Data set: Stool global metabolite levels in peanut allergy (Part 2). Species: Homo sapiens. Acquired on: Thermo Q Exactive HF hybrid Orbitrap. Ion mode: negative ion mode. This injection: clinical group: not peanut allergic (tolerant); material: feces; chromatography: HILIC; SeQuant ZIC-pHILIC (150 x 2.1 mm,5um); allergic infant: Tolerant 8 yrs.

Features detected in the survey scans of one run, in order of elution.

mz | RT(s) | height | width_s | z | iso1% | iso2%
205.3454 | 468 | 1.6e5 | 10 | - | - | -
100.5536 | 468 | 1.2e5 | 15 | - | - | -
287.1036 | 468 | 1.2e5 | 7 | - | - | -
171.1384 | 468 | 1.1e5 | 23 | - | - | -
285.1090 | 468 | 7.9e4 | 15 | - | - | -
121.7893 | 468 | 7.0e4 | 12 | - | - | -
107.8809 | 468 | 5.1e4 | 18 | - | - | -
303.0720 | 468 | 4.4e4 | 18 | - | - | -
77.8883 | 468 | 4.2e4 | 16 | - | - | -
183.1019 | 468 | 3.6e4 | 24 | - | - | -
82.9203 | 468 | 3.5e4 | 11 | - | - | -
536.1560 | 469 | 2.3e5 | 13 | 1 | 42 | -
175.0242 | 469 | 2.3e5 | 18 | - | - | -
202.1162 | 469 | 1.9e5 | 22 | - | - | -
214.0718 | 469 | 1.6e5 | 19 | - | - | -
249.0612 | 469 | 1.5e5 | 24 | - | - | -
139.0502 | 469 | 1.4e5 | 15 | - | - | -
180.0661 | 469 | 1.2e5 | 11 | - | - | -
212.1231 | 469 | 1.2e5 | 14 | - | - | -
206.6932 | 469 | 1.1e5 | 14 | - | - | -
642.1338 | 469 | 1.1e5 | 7 | - | - | -
329.2132 | 469 | 9.9e4 | 10 | - | - | -
145.0501 | 469 | 5.0e4 | 34 | - | - | -
213.1131 | 469 | 4.4e4 | 18 | - | - | -
261.0979 | 469 | 4.4e4 | 34 | - | - | -
96.2243 | 469 | 4.4e4 | 12 | - | - | -
132.0443 | 469 | 4.1e4 | 20 | - | - | -
107.8782 | 469 | 4.0e4 | 20 | - | - | -
446.1197 | 469 | 4.0e4 | 12 | - | - | -
343.1031 | 469 | 3.9e4 | 12 | - | - | -
139.0392 | 469 | 3.8e4 | 24 | - | - | -
77.9418 | 469 | 3.8e4 | 18 | - | - | -
277.0928 | 471 | 1.9e5 | 33 | - | - | -
206.7489 | 471 | 1.7e5 | 23 | - | - | -
205.3461 | 471 | 1.6e5 | 10 | - | - | -
164.0091 | 471 | 1.5e5 | 16 | - | - | -
229.0309 | 471 | 1.5e5 | 18 | - | - | -
218.0667 | 471 | 1.2e5 | 11 | - | - | -
412.1253 | 471 | 1.1e5 | 12 | - | - | -
398.0549 | 471 | 1.1e5 | 14 | - | - | -
149.0600 | 471 | 1.0e5 | 12 | - | - | -
230.1031 | 471 | 9.5e4 | 12 | - | - | -
205.4008 | 471 | 9.3e4 | 18 | - | - | -
329.2095 | 471 | 9.0e4 | 16 | - | - | -
107.8759 | 471 | 4.1e4 | 11 | - | - | -
77.9433 | 471 | 4.1e4 | 17 | - | - | -
242.0223 | 473 | 1.4e5 | 14 | - | - | -
328.9951 | 473 | 1.1e5 | 15 | - | - | -
307.1033 | 473 | 1.1e5 | 8 | - | - | -
165.0410 | 473 | 1.0e5 | 19 | - | - | -
382.0776 | 473 | 9.7e4 | 16 | - | - | -
202.0195 | 473 | 9.6e4 | 7 | - | - | -
215.1033 | 473 | 8.5e4 | 20 | - | - | -
263.0672 | 473 | 8.0e4 | 13 | - | - | -
204.0876 | 473 | 7.8e4 | 20 | - | - | -
227.0556 | 473 | 7.2e4 | 14 | - | - | -
169.0251 | 473 | 4.1e4 | 11 | - | - | -
156.0784 | 473 | 3.5e4 | 25 | - | - | -
269.0665 | 475 | 1.6e5 | 12 | - | - | -
185.0563 | 475 | 1.4e5 | 21 | - | - | -
262.0033 | 475 | 1.1e5 | 8 | - | - | -
137.0235 | 475 | 9.9e4 | 11 | - | - | -
164.0861 | 475 | 8.5e4 | 14 | - | - | -
254.0668 | 475 | 7.2e4 | 23 | - | - | -
285.0977 | 475 | 6.9e4 | 26 | - | - | -
428.1192 | 475 | 6.7e4 | 8 | - | - | -
394.1251 | 475 | 6.1e4 | 15 | - | - | -
244.0195 | 475 | 3.5e4 | 8 | - | - | -
157.0613 | 476 | 1.7e5 | 13 | - | - | -
228.0618 | 476 | 1.5e5 | 11 | - | - | -
140.9856 | 476 | 1.4e5 | 11 | - | - | -
91.0390 | 476 | 1.3e5 | 14 | - | - | -
172.0609 | 476 | 1.3e5 | 11 | - | - | -
123.9011 | 476 | 9.8e4 | 7 | - | - | -
184.0974 | 476 | 9.7e4 | 16 | - | - | -
261.0616 | 476 | 9.5e4 | 13 | - | - | -
101.0232 | 476 | 8.6e4 | 23 | - | - | -
129.0548 | 476 | 8.2e4 | 6 | - | - | -
189.0762 | 476 | 8.0e4 | 19 | - | - | -
596.1776 | 476 | 7.6e4 | 4 | - | - | -
150.4109 | 476 | 7.3e4 | 24 | - | - | -
194.0817 | 476 | 7.2e4 | 15 | - | - | -
223.0607 | 476 | 7.1e4 | 16 | - | - | -
264.0547 | 476 | 6.9e4 | 14 | - | - | -
233.1544 | 476 | 6.5e4 | 7 | - | - | -
384.0934 | 476 | 6.4e4 | 9 | - | - | -
171.1020 | 476 | 6.4e4 | 9 | - | - | -
92.0205 | 476 | 6.2e4 | 15 | - | - | -
207.0865 | 476 | 4.3e4 | 7 | - | - | -
70.6982 | 476 | 3.5e4 | 19 | - | - | -
234.0979 | 477 | 1.6e5 | 18 | - | - | -
167.0012 | 477 | 1.2e5 | 14 | - | - | -
151.0825 | 477 | 1.1e5 | 17 | - | - | -
219.0506 | 477 | 1.1e5 | 43 | - | - | -
200.1007 | 477 | 8.8e4 | 13 | - | - | -
438.1038 | 477 | 8.5e4 | 11 | - | - | -
165.0298 | 477 | 8.2e4 | 7 | - | - | -
157.0864 | 477 | 7.6e4 | 9 | - | - | -
96.9763 | 477 | 5.6e4 | 9 | - | - | -
287.1074 | 477 | 5.3e4 | 14 | - | - | -
